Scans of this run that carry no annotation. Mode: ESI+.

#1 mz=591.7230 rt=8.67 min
BEGIN PEAKS
99.088 5
117.097 12
157.127 3
175.140 8
233.177 4
255.162 3
313.202 4
331.210 4
353.211 3
382.232 4
389.253 10
393.210 6
440.272 4
447.293 9
451.257 4
469.285 4
505.331 10
509.296 6
563.375 5
567.333 7
589.692 3
591.723 100
END PEAKS

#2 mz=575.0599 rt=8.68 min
BEGIN PEAKS
87.052 24
89.066 30
99.087 30
117.098 66
133.091 31
175.137 61
233.180 24
255.158 25
313.203 40
331.207 38
349.183 38
371.247 19
389.251 98
407.226 32
447.295 100
505.330 63
523.310 24
563.373 39
571.704 23
572.038 22
572.354 21
572.706 23
END PEAKS

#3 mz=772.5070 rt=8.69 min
BEGIN PEAKS
99.087 3
103.045 2
115.081 2
117.097 7
157.108 2
157.126 2
175.139 6
186.129 3
233.178 3
313.203 2
361.189 2
389.254 4
419.229 2
447.293 3
477.268 3
505.333 3
535.311 3
593.354 3
651.393 2
709.437 3
767.476 3
772.509 100
END PEAKS

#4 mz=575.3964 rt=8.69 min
BEGIN PEAKS
99.086 26
117.098 79
133.092 35
157.129 27
175.134 41
233.181 34
313.201 36
331.211 45
349.189 40
371.239 33
387.236 27
389.253 89
407.226 20
418.260 41
447.293 100
448.296 41
465.276 22
505.335 81
523.318 26
563.369 52
564.378 24
572.371 27
END PEAKS

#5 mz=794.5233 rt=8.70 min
BEGIN PEAKS
99.087 2
115.082 3
117.097 9
157.110 3
157.126 3
175.138 6
186.130 5
233.179 3
331.216 2
389.255 4
405.213 2
447.291 4
463.256 2
505.335 4
521.294 2
579.336 3
637.380 3
695.420 4
753.462 3
791.844 3
792.523 2
794.521 100
END PEAKS

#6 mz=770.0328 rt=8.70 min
BEGIN PEAKS
99.087 27
103.046 27
108.093 30
115.080 27
117.097 100
157.110 30
157.128 38
175.139 74
186.129 29
215.149 23
233.180 44
389.255 37
419.227 40
447.295 55
477.265 35
505.335 35
535.313 37
593.354 39
651.394 37
709.436 43
767.016 24
767.482 35
END PEAKS

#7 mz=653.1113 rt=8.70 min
BEGIN PEAKS
89.065 44
99.088 45
115.081 44
117.097 69
133.092 69
175.138 100
363.203 39
389.252 49
405.246 33
435.259 34
447.298 37
449.279 32
463.292 34
505.337 57
581.355 39
593.391 50
595.402 45
595.727 33
649.421 36
649.748 37
650.082 46
650.418 70
END PEAKS

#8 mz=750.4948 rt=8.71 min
BEGIN PEAKS
99.087 3
115.081 2
117.097 6
157.108 2
157.128 3
175.138 5
186.129 4
375.199 2
389.252 4
433.243 3
447.295 4
491.286 2
505.339 2
549.323 3
607.369 2
665.411 3
723.451 3
747.490 10
747.823 14
748.156 6
748.487 3
750.495 100
END PEAKS

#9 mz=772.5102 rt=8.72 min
BEGIN PEAKS
99.088 2
103.046 2
115.082 2
117.098 6
157.110 3
157.127 3
175.138 6
186.129 3
233.179 3
313.203 3
389.256 4
419.226 3
447.295 4
477.271 3
505.337 2
535.311 3
563.380 2
593.354 3
651.395 3
709.440 3
767.475 3
772.508 100
END PEAKS

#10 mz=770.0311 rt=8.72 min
BEGIN PEAKS
99.087 22
103.046 29
115.079 26
117.098 100
157.109 47
157.128 50
175.137 67
186.129 35
233.179 56
291.219 22
389.255 37
419.229 37
447.297 46
477.268 26
505.333 31
535.312 26
593.350 28
651.390 30
709.439 50
766.517 59
767.021 25
767.479 43
END PEAKS

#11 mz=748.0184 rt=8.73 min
BEGIN PEAKS
87.051 22
99.088 31
103.046 34
115.082 30
117.097 71
157.109 34
157.128 45
175.138 73
186.129 26
233.179 33
389.253 39
433.247 32
447.293 30
505.337 35
549.334 23
607.367 31
665.409 33
723.448 37
744.847 78
745.183 100
745.516 90
745.852 43
END PEAKS

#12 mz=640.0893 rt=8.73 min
BEGIN PEAKS
89.067 5
99.087 6
115.081 5
117.098 13
133.092 12
144.081 7
157.128 6
175.138 11
177.116 6
313.202 7
331.213 6
389.253 8
433.280 6
447.295 14
505.337 5
563.380 5
621.417 7
637.408 12
637.743 7
638.063 8
638.398 8
640.086 100
END PEAKS

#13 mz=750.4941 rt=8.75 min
BEGIN PEAKS
99.088 2
117.097 6
157.110 3
157.128 3
175.138 3
186.130 2
233.179 2
389.251 2
433.245 3
447.296 5
491.283 2
505.336 3
549.327 2
563.375 2
607.369 3
665.408 2
723.450 3
747.484 8
747.820 9
748.151 6
748.489 4
750.494 100
END PEAKS

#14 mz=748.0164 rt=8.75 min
BEGIN PEAKS
99.087 35
117.097 65
157.109 19
157.128 32
161.087 17
175.138 59
233.181 31
331.210 18
375.203 18
389.253 29
433.245 23
447.291 23
491.285 25
505.333 25
549.327 32
607.364 24
665.409 24
744.504 27
744.847 85
745.186 100
745.512 58
745.848 34
END PEAKS

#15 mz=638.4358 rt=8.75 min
BEGIN PEAKS
87.050 29
89.066 41
99.087 33
115.082 40
117.098 100
133.092 52
144.082 34
157.129 39
166.096 30
175.138 68
233.181 41
313.199 45
371.244 38
389.252 60
447.294 89
505.338 47
513.320 30
563.375 35
597.346 34
621.421 33
635.404 63
636.077 28
END PEAKS

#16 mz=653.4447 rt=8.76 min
BEGIN PEAKS
99.087 38
115.081 45
117.097 100
133.090 74
157.129 38
175.137 70
177.117 32
233.180 59
313.204 37
331.216 39
371.241 37
389.254 49
390.253 31
447.296 93
505.334 48
525.289 44
563.370 56
583.334 41
641.367 54
650.089 36
650.427 37
651.428 31
END PEAKS

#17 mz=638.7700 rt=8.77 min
BEGIN PEAKS
87.051 31
89.067 38
99.088 38
115.081 36
117.097 93
133.092 54
157.113 31
157.127 42
175.138 90
177.116 48
233.177 35
371.243 46
389.254 100
447.294 73
448.298 40
505.338 85
539.305 32
563.378 56
564.384 33
597.345 67
621.420 40
636.407 30
END PEAKS

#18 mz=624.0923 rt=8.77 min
BEGIN PEAKS
89.067 23
99.087 27
115.081 22
117.097 94
133.092 59
175.137 56
177.119 28
313.201 26
371.242 22
389.255 52
437.240 38
447.295 56
495.277 23
505.335 57
549.360 22
553.324 25
563.376 32
611.362 41
620.737 21
621.071 44
621.412 51
622.026 100
END PEAKS

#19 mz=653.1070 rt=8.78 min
BEGIN PEAKS
99.088 48
115.081 61
117.098 84
133.092 43
157.128 53
175.137 100
233.179 27
313.201 38
331.210 35
389.251 47
447.296 55
505.341 48
506.340 33
563.371 41
583.329 40
621.413 37
641.373 48
649.426 38
649.750 94
650.090 92
650.433 43
651.397 46
END PEAKS

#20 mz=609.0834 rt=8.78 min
BEGIN PEAKS
87.052 41
89.068 32
99.087 35
117.097 100
133.092 62
157.127 64
175.139 72
177.116 34
233.179 52
313.206 37
331.214 37
371.245 35
389.248 77
407.198 27
447.296 80
505.330 45
535.354 35
581.353 32
605.709 29
606.060 51
606.394 67
607.404 31
END PEAKS

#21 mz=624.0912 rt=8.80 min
BEGIN PEAKS
89.067 29
99.088 25
117.096 64
133.092 43
144.083 25
175.139 58
233.179 23
313.204 27
331.208 28
375.221 26
389.250 73
437.242 34
447.295 85
448.292 26
505.337 62
520.322 25
549.349 26
553.322 32
563.372 30
611.363 34
621.418 72
622.029 100
END PEAKS

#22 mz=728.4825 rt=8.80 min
BEGIN PEAKS
87.052 2
99.088 2
117.061 3
117.097 7
157.109 2
157.127 3
175.102 2
175.138 5
186.128 2
233.180 2
331.213 2
389.217 2
389.251 3
447.293 5
448.295 2
505.308 4
505.333 4
563.343 3
621.385 3
679.422 3
699.483 2
728.481 100
END PEAKS

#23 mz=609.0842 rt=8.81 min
BEGIN PEAKS
87.051 22
89.066 28
115.082 32
117.097 100
133.091 32
157.129 26
175.141 51
177.120 29
186.126 25
313.205 38
331.209 32
389.254 96
393.215 40
419.260 22
447.296 62
451.251 25
505.332 53
563.371 43
564.381 21
567.334 36
605.728 23
606.057 38
END PEAKS

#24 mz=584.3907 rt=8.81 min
BEGIN PEAKS
117.097 23
133.090 11
175.140 21
233.179 11
299.146 26
313.202 17
331.211 18
371.241 14
377.182 11
389.257 33
403.237 13
429.289 13
447.292 36
505.339 22
548.346 17
563.383 15
581.381 87
581.720 91
582.053 51
582.374 100
582.719 12
582.867 62
END PEAKS

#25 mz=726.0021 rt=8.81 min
BEGIN PEAKS
87.052 26
99.088 38
115.081 31
117.061 43
117.097 100
157.129 33
175.102 30
175.139 73
186.126 34
233.180 49
313.202 30
389.220 32
389.251 57
447.262 36
447.293 44
505.302 35
505.335 37
563.344 44
621.384 52
679.428 51
699.478 36
722.494 25
END PEAKS

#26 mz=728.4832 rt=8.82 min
BEGIN PEAKS
99.087 3
115.082 2
117.061 2
117.097 7
157.128 2
175.138 4
186.129 2
233.178 2
313.205 4
331.212 2
389.215 2
389.254 5
447.261 3
447.294 5
505.304 3
505.332 3
563.343 3
563.380 3
621.385 3
679.429 4
703.456 2
728.482 100
END PEAKS

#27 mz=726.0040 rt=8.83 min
BEGIN PEAKS
108.093 30
115.082 41
117.061 48
117.097 100
157.128 74
175.138 90
186.129 36
233.178 47
389.219 29
389.254 61
447.261 56
447.291 53
505.299 44
505.328 38
563.341 42
621.383 42
679.424 35
699.481 35
699.977 44
703.460 29
722.492 68
722.995 30
END PEAKS

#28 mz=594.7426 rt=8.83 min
BEGIN PEAKS
89.066 22
99.087 33
117.097 100
133.091 36
175.139 58
313.201 38
349.186 28
389.252 58
393.210 21
447.294 87
448.293 22
465.264 25
503.327 19
505.327 40
506.335 20
534.346 19
563.375 50
581.354 35
591.386 37
591.723 37
592.059 24
592.373 20
END PEAKS

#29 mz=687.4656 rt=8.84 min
BEGIN PEAKS
87.052 33
89.067 35
99.087 29
115.081 41
117.097 99
133.092 100
157.127 41
166.095 38
175.139 68
177.118 43
233.178 34
389.248 28
447.292 31
563.367 28
623.401 41
629.422 31
629.754 33
639.389 30
669.401 32
684.117 44
684.444 60
685.214 31
END PEAKS

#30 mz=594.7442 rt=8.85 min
BEGIN PEAKS
117.097 88
133.092 47
157.129 34
177.117 32
233.179 35
313.201 32
331.211 46
349.189 60
389.253 100
390.254 28
407.229 30
447.292 89
448.297 32
465.269 42
476.295 33
505.329 56
506.336 31
523.309 46
563.379 58
581.354 39
592.133 27
592.381 27
END PEAKS

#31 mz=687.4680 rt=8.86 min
BEGIN PEAKS
89.065 36
115.082 32
117.098 98
133.092 100
144.083 45
157.128 30
175.139 67
177.116 25
233.180 48
389.254 31
407.224 24
419.262 25
447.291 30
505.340 30
629.429 44
629.757 49
630.086 39
679.463 28
681.440 23
684.114 23
684.443 55
685.427 29
END PEAKS

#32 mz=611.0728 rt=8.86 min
BEGIN PEAKS
89.068 4
99.090 4
117.098 15
175.138 9
233.179 5
313.201 9
331.211 6
389.253 14
393.212 6
411.249 4
440.275 7
447.293 15
498.312 4
505.335 8
506.338 4
563.378 6
564.375 4
567.336 5
608.378 4
609.032 4
609.378 4
611.070 100
END PEAKS

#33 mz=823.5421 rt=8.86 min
BEGIN PEAKS
99.087 3
103.046 3
115.081 3
117.097 5
157.110 3
157.125 3
175.139 9
186.130 4
233.178 4
389.257 3
405.210 2
447.296 4
463.251 3
505.339 3
521.295 3
563.375 3
579.336 3
637.382 3
695.425 4
753.459 3
811.511 4
823.543 100
END PEAKS

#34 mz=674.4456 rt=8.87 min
BEGIN PEAKS
89.066 6
99.088 8
115.080 5
117.097 11
133.092 15
144.083 5
157.124 5
175.137 6
177.117 7
447.296 5
505.333 5
614.750 7
637.411 5
641.436 6
670.458 6
670.961 66
671.459 45
671.754 4
671.962 18
672.420 7
672.736 5
674.444 100
END PEAKS

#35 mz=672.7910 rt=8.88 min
BEGIN PEAKS
87.051 4
89.067 3
99.086 4
115.082 4
117.097 8
133.094 5
157.130 6
175.138 6
177.117 4
233.179 4
447.296 3
477.307 2
505.338 4
565.361 3
614.745 3
615.080 2
669.447 15
669.773 2
669.954 12
670.112 3
670.458 100
670.959 67
END PEAKS

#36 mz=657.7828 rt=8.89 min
BEGIN PEAKS
87.053 34
89.066 54
99.085 53
115.083 45
117.097 76
133.092 89
157.129 46
175.139 100
177.119 53
233.179 36
305.160 33
389.241 35
405.250 32
447.294 38
479.280 34
505.338 46
551.341 36
565.358 38
654.422 44
654.759 87
655.097 65
655.427 76
END PEAKS

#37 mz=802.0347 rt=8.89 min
BEGIN PEAKS
99.087 2
103.045 2
115.081 3
117.096 7
157.110 3
157.127 4
175.139 5
186.128 2
233.180 3
313.197 3
331.214 2
389.253 5
419.226 3
447.299 5
477.274 3
505.338 3
563.379 3
593.359 3
651.401 4
709.433 4
767.478 4
802.031 100
END PEAKS

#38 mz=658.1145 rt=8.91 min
BEGIN PEAKS
87.050 22
89.066 27
115.082 50
117.097 100
133.092 56
144.081 22
157.127 23
175.136 63
177.116 36
389.248 43
391.236 22
447.296 42
505.333 34
521.327 23
563.380 29
609.381 22
637.409 23
651.427 21
654.754 33
655.090 35
655.389 27
655.429 31
END PEAKS

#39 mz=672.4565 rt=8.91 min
BEGIN PEAKS
89.068 7
99.086 5
115.082 5
117.097 14
133.093 9
157.129 6
175.139 11
177.116 7
389.253 9
447.296 9
505.331 10
525.288 4
563.379 10
583.330 5
621.418 7
651.417 5
669.100 5
669.444 25
669.949 16
670.458 100
670.704 5
672.448 6
END PEAKS

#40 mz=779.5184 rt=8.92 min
BEGIN PEAKS
99.087 3
103.045 2
117.097 6
157.109 3
157.126 3
175.139 5
186.130 4
233.180 3
331.215 2
375.201 2
389.255 3
433.243 2
447.295 3
491.289 2
505.336 4
549.331 3
563.380 3
607.366 4
621.420 2
665.414 3
723.458 3
779.517 100
END PEAKS

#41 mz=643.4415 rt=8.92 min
BEGIN PEAKS
99.088 35
115.081 48
117.097 100
133.092 79
157.130 49
175.137 68
177.118 87
233.179 42
319.177 36
347.209 33
361.223 32
389.254 61
419.269 40
447.297 63
505.335 51
535.351 35
579.377 38
623.401 43
637.416 34
640.083 44
640.422 88
641.434 61
END PEAKS

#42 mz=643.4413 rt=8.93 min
BEGIN PEAKS
87.051 23
99.087 51
115.081 25
117.097 100
133.092 59
157.126 24
175.137 82
177.117 39
233.177 33
349.188 26
389.254 40
405.248 25
447.293 71
477.306 27
505.338 51
551.348 24
563.379 29
609.388 37
621.418 24
640.087 34
640.423 74
641.435 26
END PEAKS

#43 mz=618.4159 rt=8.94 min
BEGIN PEAKS
87.052 10
103.045 10
108.094 8
117.097 34
133.092 10
157.127 11
175.139 17
233.180 12
313.206 9
363.165 10
389.254 18
421.206 9
447.293 22
505.324 10
537.289 12
563.375 11
595.335 9
615.407 100
615.738 90
616.075 53
616.414 23
616.746 8
END PEAKS

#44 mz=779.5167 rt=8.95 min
BEGIN PEAKS
99.088 4
115.082 3
117.098 10
157.108 3
157.129 5
175.139 8
186.129 3
233.180 2
313.204 3
331.214 2
389.253 3
433.245 3
447.297 3
491.283 4
505.339 4
549.326 3
563.377 3
607.377 2
665.411 3
723.455 3
737.495 3
779.517 100
END PEAKS

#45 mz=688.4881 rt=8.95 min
BEGIN PEAKS
99.087 29
115.082 27
117.097 100
157.128 45
175.138 79
233.181 36
313.202 31
331.211 33
371.243 29
389.255 73
390.258 18
447.294 74
448.300 31
505.334 66
506.339 26
563.377 54
621.420 38
622.423 22
679.461 28
680.461 17
685.449 18
686.446 18
END PEAKS

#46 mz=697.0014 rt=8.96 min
BEGIN PEAKS
99.088 32
115.082 21
117.097 86
157.110 30
157.128 35
175.139 85
186.130 28
233.180 37
313.201 35
331.213 31
371.244 19
389.253 80
447.294 100
448.301 30
505.337 75
506.340 29
563.379 60
564.377 21
621.417 48
679.458 46
680.468 19
693.457 18
END PEAKS

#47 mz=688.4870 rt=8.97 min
BEGIN PEAKS
87.051 23
99.086 28
108.092 26
115.081 26
117.097 100
157.108 21
157.127 31
175.139 81
186.128 17
233.180 35
313.203 19
331.211 35
371.248 18
389.252 78
447.295 83
448.302 19
505.336 59
506.340 25
563.375 51
621.416 38
622.419 21
679.464 29
END PEAKS

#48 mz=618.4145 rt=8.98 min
BEGIN PEAKS
99.089 4
115.083 5
117.098 10
157.128 3
166.095 3
175.139 5
233.180 6
331.208 3
363.168 4
367.203 3
371.244 5
389.253 7
447.295 8
505.334 7
563.383 5
615.056 5
615.324 3
615.408 100
615.741 91
616.075 56
616.410 24
616.744 9
END PEAKS

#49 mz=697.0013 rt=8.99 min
BEGIN PEAKS
99.088 22
115.082 21
117.097 85
157.108 33
157.128 22
175.139 62
186.129 31
233.180 35
313.201 21
331.212 26
389.254 68
447.296 61
505.336 56
563.378 47
621.423 54
622.421 19
679.460 30
680.459 18
693.456 78
693.793 100
694.124 61
694.460 34
END PEAKS

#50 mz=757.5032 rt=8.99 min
BEGIN PEAKS
87.050 2
99.087 2
115.081 2
117.061 3
117.098 8
157.110 3
157.127 3
175.137 6
186.127 2
233.180 5
331.210 2
389.219 3
389.253 6
447.294 6
505.305 4
505.336 5
563.347 4
621.387 3
621.411 3
679.434 3
737.466 3
757.503 100
END PEAKS

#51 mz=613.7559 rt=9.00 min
BEGIN PEAKS
87.051 17
89.067 20
99.088 19
115.082 16
117.097 53
133.091 24
157.128 15
175.138 42
313.202 17
371.243 17
389.254 39
407.231 16
447.294 39
477.303 15
505.339 33
581.355 18
609.380 15
610.726 28
611.074 19
611.393 100
611.743 14
611.889 63
END PEAKS

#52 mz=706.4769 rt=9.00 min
BEGIN PEAKS
87.052 18
89.067 17
99.087 18
115.082 27
117.097 51
133.093 29
144.082 15
151.092 13
157.129 28
166.096 13
175.138 28
177.117 20
221.143 13
233.179 18
447.287 18
639.397 13
649.112 13
670.463 19
670.962 22
703.455 21
703.798 22
706.472 100
END PEAKS

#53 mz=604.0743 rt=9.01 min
BEGIN PEAKS
87.051 5
89.066 5
115.080 5
117.095 14
133.092 7
157.127 6
175.138 7
233.176 6
313.202 5
331.210 4
389.256 9
447.297 11
465.267 5
493.270 4
505.336 8
563.379 6
600.730 68
601.066 100
601.403 59
601.736 27
602.068 7
602.403 5
END PEAKS

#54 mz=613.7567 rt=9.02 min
BEGIN PEAKS
87.052 23
89.066 28
99.087 42
115.082 29
117.097 84
133.092 48
175.139 55
177.118 31
233.179 22
313.200 32
349.187 38
371.242 28
389.253 69
407.227 33
447.296 78
505.333 51
523.310 24
563.373 44
581.354 44
610.733 31
611.392 100
611.895 55
END PEAKS

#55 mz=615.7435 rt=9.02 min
BEGIN PEAKS
89.067 5
117.098 11
133.092 7
157.109 4
175.138 5
233.181 4
313.204 5
331.212 5
349.186 3
360.218 4
371.245 3
389.254 13
407.227 3
418.258 4
447.295 15
505.334 11
523.310 3
563.379 8
581.357 5
612.719 4
613.055 3
615.742 100
END PEAKS

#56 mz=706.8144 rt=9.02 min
BEGIN PEAKS
87.052 38
89.068 33
99.088 43
115.082 44
117.098 100
133.091 80
144.085 41
157.128 59
166.096 33
175.138 88
177.118 38
184.077 54
233.178 38
389.256 28
563.382 27
625.384 27
637.411 32
648.769 30
649.101 38
649.444 25
703.457 43
703.802 28
END PEAKS

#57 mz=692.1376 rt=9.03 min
BEGIN PEAKS
87.052 24
89.067 30
99.087 49
115.082 40
117.097 100
133.091 73
157.126 31
175.139 81
177.117 37
233.179 49
331.213 24
389.254 56
447.294 63
477.302 26
505.338 48
563.378 30
621.419 37
639.392 25
681.443 28
688.786 44
689.116 50
689.445 35
END PEAKS

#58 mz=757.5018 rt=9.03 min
BEGIN PEAKS
81.039 3
99.088 3
108.091 3
115.082 3
117.097 11
157.128 5
175.138 11
186.130 3
233.181 6
313.205 4
331.216 3
371.245 3
389.221 4
389.254 7
447.291 7
505.339 8
563.377 5
621.387 4
621.417 4
679.451 4
737.491 5
757.504 100
END PEAKS

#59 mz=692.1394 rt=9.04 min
BEGIN PEAKS
87.052 39
89.067 26
99.087 42
115.082 35
117.097 100
133.091 55
157.128 25
175.138 50
177.118 25
233.180 26
331.212 21
349.187 25
389.254 44
447.296 35
463.289 21
505.337 33
563.377 39
621.422 18
634.430 18
681.437 18
688.786 24
689.122 24
END PEAKS

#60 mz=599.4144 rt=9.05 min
BEGIN PEAKS
87.051 38
89.067 29
99.087 30
117.097 91
133.092 47
175.138 54
186.130 29
305.161 34
313.202 35
331.212 36
389.254 76
421.241 26
425.271 27
447.294 100
479.284 27
483.303 26
505.335 65
506.339 31
537.322 33
563.380 45
595.365 49
596.395 41
END PEAKS

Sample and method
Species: Mus musculus
MS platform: impact
Method: LC-MS C18 positive ESI, maXis Impact
Extract: 50% methanol
Health: Chagas disease (infected)
Latitude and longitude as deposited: 32.84 N, 117.26 W
Material: feces
Infection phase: post
Treatment: Trypanosoma cruzi infection (CL+Luc)
Time: day 17 post-infection
